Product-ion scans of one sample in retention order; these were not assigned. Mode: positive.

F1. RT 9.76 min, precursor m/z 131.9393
mz[86.0647] = 8, mz[103.9275] = 6, mz[121.9407] = 100, mz[131.9369] = 43

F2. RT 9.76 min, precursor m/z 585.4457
mz[124.9969] = 6, mz[145.0749] = 6, mz[184.8677] = 6, mz[191.0158] = 6, mz[223.8660] = 9, mz[225.8724] = 7, mz[228.0788] = 6, mz[243.0752] = 6, mz[251.0734] = 17, mz[251.1100] = 15, mz[267.1014] = 7, mz[281.1227] = 12, mz[291.0252] = 6, mz[297.0304] = 8, mz[309.1187] = 6, mz[311.1054] = 9, mz[313.8220] = 6, mz[327.1339] = 6, mz[341.1018] = 7, mz[346.0315] = 7, mz[387.1260] = 7, mz[419.1422] = 8, mz[427.1675] = 6, mz[435.2569] = 6, mz[467.2263] = 6, mz[530.3830] = 10, mz[542.9197] = 6, mz[548.0311] = 6, mz[548.9147] = 6, mz[549.6159] = 6, mz[551.4004] = 6, mz[583.2397] = 6, mz[583.2984] = 7, mz[583.3563] = 9, mz[583.8856] = 7, mz[585.4512] = 100

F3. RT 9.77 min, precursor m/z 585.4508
mz[104.9642] = 3, mz[147.9814] = 3, mz[158.9451] = 4, mz[175.0187] = 4, mz[181.0609] = 6, mz[190.8960] = 4, mz[197.0611] = 11, mz[206.8773] = 3, mz[222.8877] = 3, mz[227.0075] = 3, mz[255.1052] = 4, mz[269.1172] = 4, mz[275.0736] = 4, mz[297.1161] = 4, mz[301.0691] = 3, mz[303.1764] = 3, mz[311.1336] = 3, mz[321.1249] = 4, mz[332.1985] = 4, mz[345.1523] = 3, mz[352.8826] = 3, mz[356.1603] = 3, mz[371.2020] = 3, mz[381.1925] = 3, mz[413.1551] = 4, mz[468.3817] = 3, mz[477.4090] = 3, mz[500.9982] = 4, mz[528.3015] = 4, mz[529.3832] = 7, mz[544.9948] = 3, mz[582.9138] = 3, mz[583.2508] = 4, mz[583.2769] = 6, mz[583.3263] = 9, mz[585.4473] = 100

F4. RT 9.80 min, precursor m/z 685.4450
mz[125.1081] = 6, mz[127.0454] = 7, mz[152.0636] = 6, mz[177.0792] = 7, mz[209.0635] = 10, mz[216.9092] = 6, mz[217.0835] = 6, mz[244.8335] = 10, mz[247.0777] = 6, mz[251.1001] = 6, mz[255.0059] = 7, mz[265.1173] = 6, mz[293.1351] = 8, mz[307.0687] = 8, mz[319.1151] = 8, mz[321.1620] = 8, mz[327.1325] = 6, mz[341.1044] = 7, mz[351.8494] = 9, mz[352.1684] = 10, mz[376.1474] = 8, mz[376.9650] = 6, mz[383.1578] = 6, mz[387.1921] = 7, mz[413.2347] = 6, mz[422.8782] = 7, mz[438.9999] = 7, mz[459.1938] = 8, mz[461.2263] = 9, mz[519.2420] = 9, mz[628.9815] = 7, mz[629.4458] = 7, mz[668.9292] = 10, mz[683.3414] = 18, mz[683.3843] = 17, mz[685.4420] = 100

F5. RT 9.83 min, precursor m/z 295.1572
mz[90.9474] = 100, mz[123.0156] = 73, mz[139.0636] = 17, mz[151.0679] = 21, mz[158.9425] = 72, mz[163.0128] = 25, mz[169.0281] = 17, mz[179.0469] = 63, mz[179.0800] = 20, mz[179.1290] = 17, mz[181.0553] = 23, mz[193.0670] = 35, mz[195.0830] = 56, mz[195.9555] = 16, mz[209.0614] = 20, mz[221.0766] = 21, mz[221.0973] = 20, mz[223.0711] = 13, mz[226.9361] = 96, mz[227.9448] = 22, mz[228.8994] = 17, mz[229.0656] = 16, mz[234.0408] = 23, mz[235.1129] = 37, mz[235.1563] = 33, mz[237.0980] = 66, mz[237.1382] = 25, mz[261.0655] = 17, mz[275.1126] = 20, mz[277.1335] = 17, mz[277.2759] = 22, mz[293.1224] = 39, mz[293.1519] = 55, mz[293.2046] = 17

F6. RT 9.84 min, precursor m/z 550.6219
mz[82.9132] = 1, mz[137.0346] = 1, mz[177.0691] = 1, mz[195.0806] = 1, mz[209.0617] = 1, mz[214.9458] = 1, mz[216.9044] = 2, mz[218.8989] = 1, mz[227.9348] = 1, mz[233.0967] = 1, mz[238.1103] = 2, mz[267.1065] = 2, mz[271.9100] = 1, mz[273.1484] = 1, mz[278.1283] = 1, mz[296.3156] = 1, mz[298.3370] = 12, mz[299.3387] = 1, mz[305.0651] = 1, mz[310.9922] = 1, mz[323.1370] = 1, mz[326.1564] = 1, mz[353.1969] = 1, mz[365.1503] = 1, mz[377.1950] = 1, mz[382.1904] = 2, mz[383.1600] = 2, mz[385.2598] = 1, mz[407.1261] = 1, mz[407.1998] = 2, mz[411.8712] = 1, mz[417.1750] = 1, mz[473.4461] = 2, mz[483.2316] = 2, mz[548.5108] = 1, mz[550.6271] = 100

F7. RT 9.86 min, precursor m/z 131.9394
mz[86.0660] = 7, mz[103.9275] = 4, mz[121.9411] = 100, mz[122.1124] = 3, mz[122.9438] = 3, mz[123.9387] = 6, mz[131.9361] = 32

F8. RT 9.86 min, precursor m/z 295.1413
mz[80.9168] = 17, mz[90.9476] = 69, mz[97.0713] = 6, mz[123.0161] = 30, mz[131.0383] = 8, mz[141.0327] = 6, mz[149.0696] = 6, mz[155.0681] = 8, mz[158.9451] = 24, mz[175.1285] = 7, mz[177.0746] = 6, mz[179.0487] = 22, mz[179.0819] = 7, mz[181.0634] = 6, mz[195.0788] = 7, mz[201.0367] = 6, mz[207.0772] = 6, mz[208.0882] = 5, mz[212.9832] = 8, mz[217.0847] = 7, mz[221.0958] = 5, mz[226.9378] = 10, mz[227.0136] = 7, mz[228.9933] = 6, mz[235.1408] = 5, mz[235.2302] = 7, mz[237.0933] = 39, mz[237.2521] = 7, mz[238.0945] = 6, mz[253.2633] = 6, mz[259.0791] = 5, mz[279.2149] = 9, mz[293.1262] = 29, mz[293.1675] = 7, mz[293.2368] = 6, mz[295.1405] = 100

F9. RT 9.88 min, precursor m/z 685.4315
mz[113.0294] = 6, mz[113.0423] = 8, mz[123.0166] = 7, mz[184.9990] = 6, mz[193.0686] = 9, mz[197.0602] = 16, mz[217.0240] = 6, mz[218.9047] = 6, mz[221.0988] = 9, mz[226.9352] = 6, mz[294.9360] = 6, mz[296.1151] = 7, mz[318.9532] = 6, mz[324.1466] = 6, mz[324.9585] = 6, mz[329.1503] = 13, mz[349.2558] = 6, mz[355.2264] = 5, mz[363.9268] = 6, mz[393.2213] = 6, mz[415.0735] = 6, mz[425.2248] = 6, mz[441.2032] = 6, mz[464.0180] = 6, mz[467.2036] = 6, mz[481.1981] = 6, mz[488.1137] = 5, mz[499.0397] = 7, mz[627.3447] = 5, mz[642.9688] = 10, mz[652.3226] = 6, mz[682.4005] = 6, mz[683.3329] = 9, mz[683.4234] = 8, mz[683.5626] = 7, mz[685.4361] = 100

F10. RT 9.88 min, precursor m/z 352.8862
mz[80.9185] = 10, mz[82.9111] = 11, mz[90.9482] = 11, mz[137.0330] = 11, mz[138.0401] = 12, mz[152.1238] = 12, mz[152.9650] = 11, mz[158.9437] = 18, mz[165.0718] = 12, mz[179.0486] = 17, mz[179.0876] = 19, mz[187.0112] = 12, mz[209.0602] = 11, mz[211.0831] = 10, mz[216.9079] = 15, mz[217.0655] = 22, mz[219.0457] = 15, mz[221.1016] = 35, mz[222.0644] = 10, mz[227.0160] = 10, mz[250.1063] = 10, mz[251.1022] = 11, mz[267.1104] = 10, mz[270.1029] = 13, mz[277.0963] = 12, mz[280.1146] = 10, mz[294.9911] = 12, mz[295.1407] = 24, mz[310.9720] = 13, mz[335.2825] = 14, mz[336.1452] = 10, mz[337.2576] = 11, mz[350.1574] = 12, mz[351.1369] = 26, mz[351.1702] = 100, mz[351.2059] = 25

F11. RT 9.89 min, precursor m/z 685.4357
mz[158.9448] = 6, mz[184.9584] = 6, mz[189.0267] = 6, mz[190.9646] = 6, mz[191.0527] = 6, mz[193.0705] = 8, mz[203.0435] = 5, mz[211.0751] = 6, mz[219.0146] = 7, mz[229.0225] = 5, mz[245.0302] = 6, mz[252.0710] = 6, mz[253.1252] = 8, mz[271.1026] = 6, mz[274.8682] = 8, mz[276.9376] = 5, mz[281.0872] = 16, mz[296.9659] = 6, mz[315.1992] = 6, mz[316.1749] = 6, mz[336.1800] = 6, mz[339.1307] = 6, mz[351.1731] = 8, mz[356.1560] = 7, mz[366.1606] = 6, mz[366.2457] = 6, mz[368.1790] = 9, mz[407.1658] = 6, mz[481.1885] = 6, mz[514.7386] = 8, mz[541.2762] = 6, mz[642.2942] = 5, mz[682.3184] = 6, mz[683.3578] = 6, mz[683.4426] = 5, mz[685.4420] = 100

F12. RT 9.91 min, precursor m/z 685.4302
mz[113.0345] = 5, mz[133.9602] = 4, mz[158.9391] = 4, mz[174.9795] = 4, mz[181.0627] = 5, mz[198.9496] = 4, mz[208.0844] = 4, mz[223.0628] = 4, mz[275.1892] = 4, mz[295.1071] = 4, mz[306.9207] = 4, mz[323.1306] = 4, mz[330.1581] = 5, mz[337.1939] = 6, mz[347.2367] = 5, mz[349.2273] = 4, mz[362.1920] = 5, mz[381.1796] = 6, mz[390.1608] = 4, mz[391.0400] = 4, mz[399.2054] = 4, mz[400.8051] = 4, mz[420.8642] = 6, mz[437.1783] = 4, mz[477.9883] = 4, mz[515.1350] = 6, mz[517.2480] = 6, mz[525.2589] = 5, mz[609.9889] = 4, mz[617.0977] = 4, mz[642.9918] = 4, mz[682.5775] = 4, mz[683.3656] = 5, mz[683.4437] = 8, mz[683.5497] = 7, mz[685.4359] = 100

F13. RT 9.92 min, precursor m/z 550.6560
mz[90.9510] = 20, mz[133.9590] = 12, mz[135.0577] = 19, mz[138.8895] = 12, mz[158.9473] = 9, mz[179.0445] = 22, mz[182.9648] = 13, mz[195.0807] = 11, mz[197.0610] = 24, mz[209.0977] = 13, mz[271.1036] = 9, mz[276.1425] = 10, mz[283.1089] = 11, mz[291.8634] = 9, mz[296.3208] = 26, mz[298.3351] = 100, mz[299.3366] = 21, mz[307.1443] = 10, mz[317.1097] = 10, mz[321.1617] = 13, mz[321.2313] = 12, mz[323.1270] = 13, mz[339.1348] = 11, mz[359.2360] = 11, mz[387.2070] = 10, mz[405.1880] = 9, mz[407.0884] = 9, mz[415.9513] = 9, mz[419.1747] = 9, mz[422.9006] = 13, mz[435.2476] = 12, mz[488.3017] = 9, mz[495.5997] = 9, mz[510.2000] = 10, mz[547.4948] = 10, mz[548.6066] = 19

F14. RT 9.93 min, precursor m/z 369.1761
mz[80.9173] = 10, mz[121.0344] = 9, mz[123.0162] = 35, mz[124.9950] = 12, mz[135.0572] = 9, mz[142.9138] = 10, mz[151.0529] = 13, mz[164.0094] = 10, mz[167.0488] = 14, mz[175.0155] = 11, mz[177.0731] = 17, mz[181.0667] = 19, mz[183.0436] = 15, mz[185.9639] = 9, mz[186.8736] = 9, mz[193.0150] = 12, mz[197.0527] = 17, mz[207.0753] = 10, mz[209.0472] = 14, mz[212.0822] = 9, mz[221.1031] = 11, mz[233.1031] = 9, mz[237.0915] = 17, mz[247.0760] = 14, mz[264.9716] = 11, mz[295.1389] = 9, mz[296.1404] = 9, mz[301.0944] = 9, mz[311.1345] = 14, mz[326.7261] = 11, mz[333.0842] = 12, mz[340.1267] = 10, mz[355.0556] = 9, mz[367.1674] = 54, mz[367.2020] = 22, mz[369.1812] = 100

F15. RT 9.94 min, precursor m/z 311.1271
mz[80.9160] = 41, mz[81.0409] = 14, mz[82.9140] = 19, mz[97.0049] = 16, mz[97.0391] = 11, mz[104.9629] = 13, mz[123.0172] = 38, mz[124.9984] = 15, mz[125.0354] = 15, mz[126.9863] = 15, mz[137.0331] = 28, mz[138.0435] = 18, mz[167.0860] = 16, mz[169.0296] = 13, mz[172.0905] = 12, mz[175.0121] = 17, mz[176.9988] = 14, mz[179.0461] = 25, mz[181.0677] = 57, mz[189.0341] = 18, mz[191.0473] = 24, mz[193.0661] = 31, mz[196.9625] = 11, mz[197.0280] = 14, mz[219.0525] = 20, mz[221.1041] = 9, mz[237.0922] = 22, mz[251.1696] = 12, mz[252.1667] = 15, mz[266.9763] = 12, mz[268.2867] = 9, mz[270.0510] = 10, mz[275.0094] = 9, mz[308.1300] = 8, mz[309.1217] = 100, mz[309.1542] = 70

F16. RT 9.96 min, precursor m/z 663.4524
mz[107.9381] = 15, mz[123.0201] = 9, mz[137.0347] = 8, mz[178.0764] = 9, mz[181.0665] = 8, mz[225.8691] = 9, mz[245.9329] = 9, mz[290.9496] = 9, mz[292.9495] = 9, mz[307.0970] = 9, mz[327.0645] = 19, mz[351.2033] = 9, mz[355.0558] = 9, mz[363.1622] = 12, mz[375.2569] = 8, mz[383.1412] = 24, mz[401.0829] = 13, mz[422.9519] = 9, mz[439.1935] = 49, mz[461.3686] = 10, mz[477.2288] = 9, mz[495.2557] = 34, mz[496.2663] = 16, mz[501.1727] = 9, mz[524.2042] = 8, mz[551.3291] = 23, mz[552.3363] = 18, mz[601.5303] = 10, mz[607.3878] = 23, mz[608.4012] = 16, mz[620.9462] = 8, mz[621.0123] = 9, mz[640.9665] = 11, mz[661.3461] = 16, mz[661.5185] = 10, mz[663.4514] = 100

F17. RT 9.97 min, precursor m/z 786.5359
mz[122.0709] = 27, mz[123.0725] = 23, mz[124.0610] = 100, mz[137.0325] = 12, mz[149.0296] = 13, mz[197.0596] = 13, mz[200.9330] = 13, mz[216.9053] = 19, mz[217.1062] = 13, mz[226.9383] = 19, mz[233.0693] = 12, mz[235.1104] = 17, mz[267.1189] = 12, mz[295.0109] = 13, mz[311.9862] = 14, mz[323.9688] = 15, mz[367.1793] = 19, mz[412.1880] = 13, mz[415.1167] = 12, mz[426.0105] = 13, mz[495.2696] = 14, mz[519.0001] = 20, mz[528.9084] = 13, mz[551.3413] = 14, mz[552.3235] = 13, mz[552.9363] = 17, mz[558.9291] = 15, mz[583.8902] = 12, mz[607.3953] = 22, mz[609.3974] = 17, mz[663.4618] = 37, mz[664.4594] = 21, mz[693.5886] = 14, mz[710.6622] = 12, mz[784.4309] = 12, mz[784.6608] = 15

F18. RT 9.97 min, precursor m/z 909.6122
mz[124.0627] = 49, mz[177.0675] = 7, mz[179.9853] = 8, mz[194.0744] = 6, mz[216.9098] = 11, mz[223.0806] = 8, mz[226.9344] = 10, mz[227.0502] = 6, mz[239.1106] = 8, mz[243.0657] = 7, mz[247.1517] = 100, mz[248.1603] = 16, mz[249.0993] = 7, mz[250.1591] = 7, mz[307.0784] = 7, mz[344.1399] = 6, mz[361.1919] = 10, mz[367.0211] = 7, mz[380.7493] = 6, mz[385.8795] = 8, mz[409.1281] = 7, mz[415.1714] = 6, mz[465.3411] = 7, mz[480.8547] = 7, mz[481.1925] = 9, mz[513.2808] = 7, mz[543.0024] = 8, mz[545.2686] = 7, mz[570.9161] = 7, mz[573.3019] = 9, mz[593.2935] = 7, mz[618.9561] = 8, mz[707.2568] = 8, mz[731.2999] = 9, mz[825.7842] = 7, mz[907.8757] = 7

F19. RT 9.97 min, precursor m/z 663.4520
mz[137.0345] = 10, mz[158.9481] = 12, mz[201.0359] = 9, mz[226.9372] = 13, mz[237.0964] = 9, mz[247.1154] = 13, mz[251.0273] = 12, mz[252.1103] = 9, mz[303.9978] = 10, mz[327.0628] = 18, mz[341.0360] = 16, mz[349.1960] = 10, mz[383.1310] = 47, mz[425.2076] = 12, mz[439.1945] = 34, mz[439.3653] = 10, mz[440.2047] = 17, mz[457.1689] = 9, mz[478.2020] = 9, mz[478.9865] = 9, mz[495.2071] = 9, mz[495.2649] = 49, mz[496.2664] = 12, mz[526.9617] = 9, mz[551.3286] = 13, mz[552.3312] = 17, mz[552.3727] = 9, mz[579.2681] = 9, mz[597.3187] = 12, mz[607.3948] = 19, mz[608.4222] = 10, mz[618.9648] = 12, mz[661.3560] = 9, mz[661.4653] = 13, mz[661.5443] = 15, mz[663.4542] = 100

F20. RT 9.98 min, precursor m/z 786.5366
mz[122.0723] = 61, mz[123.0731] = 30, mz[124.0626] = 100, mz[125.0647] = 13, mz[150.9145] = 11, mz[152.9603] = 10, mz[205.0084] = 10, mz[222.1050] = 10, mz[237.0934] = 9, mz[247.0791] = 10, mz[255.1075] = 10, mz[271.1011] = 14, mz[281.0931] = 13, mz[301.0008] = 10, mz[363.2736] = 11, mz[365.9734] = 10, mz[367.1635] = 10, mz[383.1319] = 15, mz[399.3683] = 14, mz[439.2073] = 15, mz[440.1921] = 12, mz[454.1137] = 18, mz[471.2178] = 17, mz[495.2679] = 34, mz[496.2695] = 14, mz[551.3304] = 25, mz[553.3250] = 15, mz[607.3921] = 10, mz[608.3984] = 12, mz[609.3939] = 10, mz[663.4625] = 37, mz[664.4260] = 10, mz[664.4609] = 14, mz[743.0876] = 10, mz[784.7188] = 15, mz[785.0145] = 13

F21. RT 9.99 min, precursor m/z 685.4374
mz[685.2832] = 1, mz[685.4373] = 100

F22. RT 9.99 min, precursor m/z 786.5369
mz[122.0702] = 27, mz[123.0673] = 3, mz[124.0617] = 100, mz[148.9130] = 3, mz[180.0492] = 3, mz[181.0630] = 3, mz[182.9499] = 3, mz[189.0353] = 3, mz[196.9852] = 4, mz[199.0312] = 4, mz[245.1058] = 3, mz[281.0869] = 4, mz[318.0884] = 3, mz[327.0730] = 3, mz[352.8975] = 3, mz[355.2318] = 3, mz[375.2048] = 3, mz[383.1240] = 6, mz[409.1829] = 3, mz[413.1837] = 5, mz[417.2424] = 4, mz[439.2047] = 5, mz[440.0403] = 3, mz[443.9188] = 3, mz[469.2324] = 3, mz[495.2625] = 8, mz[551.3193] = 4, mz[607.3943] = 6, mz[625.1904] = 3, mz[663.4523] = 11, mz[664.4501] = 14, mz[675.4422] = 3, mz[741.0289] = 3, mz[782.9656] = 3, mz[784.4043] = 3, mz[786.5364] = 3

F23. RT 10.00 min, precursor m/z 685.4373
mz[685.4373] = 100

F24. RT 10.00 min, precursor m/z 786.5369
mz[79.9942] = 3, mz[121.0575] = 3, mz[122.0714] = 47, mz[124.0623] = 100, mz[125.0677] = 8, mz[191.0518] = 3, mz[216.9041] = 3, mz[226.9349] = 4, mz[273.0634] = 4, mz[283.1029] = 3, mz[289.1206] = 3, mz[308.1877] = 4, mz[327.0677] = 8, mz[329.1524] = 4, mz[342.8659] = 3, mz[345.1262] = 3, mz[379.1609] = 3, mz[395.1833] = 5, mz[439.1978] = 16, mz[440.2038] = 3, mz[481.2348] = 3, mz[495.2619] = 14, mz[496.2587] = 4, mz[551.3332] = 10, mz[552.3283] = 7, mz[561.0521] = 3, mz[566.0133] = 3, mz[607.3889] = 16, mz[609.4088] = 3, mz[617.2620] = 3, mz[663.4628] = 25, mz[664.4610] = 12, mz[679.5100] = 4, mz[727.7245] = 3, mz[745.4207] = 3, mz[779.6680] = 3

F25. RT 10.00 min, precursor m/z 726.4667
mz[685.4371] = 100, mz[686.4425] = 45, mz[687.4460] = 11

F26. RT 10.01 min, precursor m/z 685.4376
mz[685.4370] = 100

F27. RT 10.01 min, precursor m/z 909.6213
mz[90.9495] = 4, mz[124.0617] = 99, mz[158.9510] = 4, mz[162.0413] = 6, mz[165.1001] = 5, mz[181.0767] = 6, mz[189.0932] = 6, mz[191.0528] = 4, mz[206.1188] = 8, mz[243.0589] = 4, mz[243.2788] = 4, mz[243.9176] = 4, mz[245.0847] = 9, mz[246.0873] = 6, mz[247.1180] = 5, mz[247.1507] = 100, mz[248.1620] = 24, mz[249.0619] = 4, mz[250.1561] = 6, mz[251.1193] = 5, mz[265.0968] = 5, mz[272.9767] = 5, mz[273.0398] = 4, mz[283.1149] = 4, mz[344.8620] = 5, mz[354.1736] = 4, mz[435.2778] = 4, mz[485.1689] = 4, mz[556.8599] = 4, mz[607.9292] = 4, mz[663.4607] = 7, mz[685.4488] = 19, mz[686.4464] = 15, mz[708.9825] = 4, mz[870.1038] = 4, mz[896.7994] = 5

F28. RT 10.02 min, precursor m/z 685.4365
mz[685.4365] = 100

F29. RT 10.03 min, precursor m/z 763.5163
mz[80.9160] = 9, mz[101.0422] = 100, mz[102.0628] = 7, mz[104.0818] = 9, mz[143.0218] = 8, mz[158.9412] = 10, mz[174.0307] = 14, mz[175.0150] = 7, mz[177.0687] = 10, mz[195.0863] = 8, mz[203.0848] = 7, mz[216.9074] = 8, mz[234.9883] = 8, mz[237.0901] = 7, mz[243.1012] = 8, mz[243.9777] = 8, mz[282.9716] = 8, mz[298.1311] = 7, mz[322.1924] = 8, mz[331.1500] = 7, mz[345.1371] = 8, mz[345.1768] = 7, mz[348.2238] = 10, mz[362.9189] = 7, mz[381.1342] = 13, mz[381.1796] = 8, mz[390.7966] = 9, mz[424.2042] = 7, mz[431.1721] = 8, mz[478.9757] = 11, mz[491.0777] = 8, mz[517.1498] = 8, mz[558.9413] = 7, mz[629.2833] = 7, mz[638.9996] = 8, mz[729.5118] = 7

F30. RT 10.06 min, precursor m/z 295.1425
mz[80.9178] = 6, mz[90.9472] = 47, mz[95.0190] = 7, mz[113.0424] = 7, mz[123.0165] = 43, mz[129.0462] = 6, mz[139.0953] = 8, mz[141.0651] = 8, mz[158.9422] = 69, mz[165.0657] = 7, mz[172.0642] = 6, mz[178.0700] = 5, mz[179.0492] = 7, mz[179.8176] = 4, mz[193.0598] = 8, mz[195.0784] = 21, mz[195.1209] = 7, mz[207.1177] = 8, mz[210.8708] = 7, mz[221.0966] = 9, mz[222.0995] = 5, mz[226.9317] = 20, mz[235.1105] = 11, mz[236.1212] = 12, mz[237.0917] = 40, mz[249.1214] = 6, mz[254.9558] = 6, mz[259.0389] = 6, mz[267.1475] = 8, mz[277.0243] = 5, mz[279.1539] = 11, mz[293.0928] = 4, mz[293.1234] = 20, mz[293.1733] = 19, mz[295.1383] = 100

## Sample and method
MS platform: maXis
Study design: Evaluation of a fecal sampling kit by LC-MS, comparing swab storage solutions of 95% versus 100% ethanol. Kit components (swabs, solutions) and solvents were run as blanks alongside human fecal swab samples.
Sample: run type: blank
Project: 20200205 FecalKit LCMS Evaluation
